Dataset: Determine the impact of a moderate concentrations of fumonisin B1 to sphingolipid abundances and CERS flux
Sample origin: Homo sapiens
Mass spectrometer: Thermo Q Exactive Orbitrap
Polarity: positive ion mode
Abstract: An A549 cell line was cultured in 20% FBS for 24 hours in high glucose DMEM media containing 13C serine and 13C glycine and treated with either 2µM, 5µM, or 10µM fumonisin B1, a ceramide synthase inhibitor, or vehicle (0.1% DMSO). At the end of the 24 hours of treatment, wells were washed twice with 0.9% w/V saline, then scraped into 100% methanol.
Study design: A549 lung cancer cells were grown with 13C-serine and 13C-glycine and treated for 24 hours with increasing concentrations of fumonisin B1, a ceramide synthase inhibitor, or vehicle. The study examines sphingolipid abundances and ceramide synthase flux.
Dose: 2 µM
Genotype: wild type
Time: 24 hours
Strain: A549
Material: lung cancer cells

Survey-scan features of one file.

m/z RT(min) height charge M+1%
383.168 4.93 8.4e5 1 21
399.142 4.93 4.0e5 1 18
291.217 4.93 2.0e5 1 20
515.850 4.93 1.8e5 - -
316.212 4.94 1.7e5 - -
357.225 4.96 5.9e5 - -
320.207 4.96 4.4e5 1 15
308.243 4.96 4.4e5 - -
515.349 4.96 3.1e5 - -
313.198 4.96 2.5e5 - -
537.362 4.96 1.6e5 - -
516.209 4.97 8.8e5 1 23
361.257 4.98 6.1e5 - -
621.382 4.98 3.8e5 1 36
306.290 4.98 2.0e5 - -
449.309 4.99 1.9e6 2 49
471.322 4.99 1.3e6 2 50
445.278 4.99 9.7e5 1 18
493.335 4.99 7.6e5 2 55
489.304 4.99 7.4e5 - -
748.506 4.99 6.6e5 1 18
533.330 4.99 6.0e5 - -
577.356 4.99 5.7e5 - -
385.747 4.99 3.5e5 - -
335.243 4.99 2.8e5 - -
353.273 4.99 2.8e5 - -
505.278 4.99 2.8e5 1 30
407.760 4.99 2.8e5 - -
665.409 4.99 2.7e5 1 36
549.304 4.99 2.4e5 - -
429.774 4.99 2.3e5 - -
637.356 4.99 2.2e5 1 30
379.269 4.99 2.1e5 - -
461.251 4.99 2.1e5 - -
386.254 4.99 1.9e5 - -
417.225 4.99 1.8e5 - -
593.330 4.99 2.2e5 1 31
451.787 4.99 1.6e5 2 70
661.457 5.01 1.2e6 1 21
374.757 5.01 2.5e5 - -
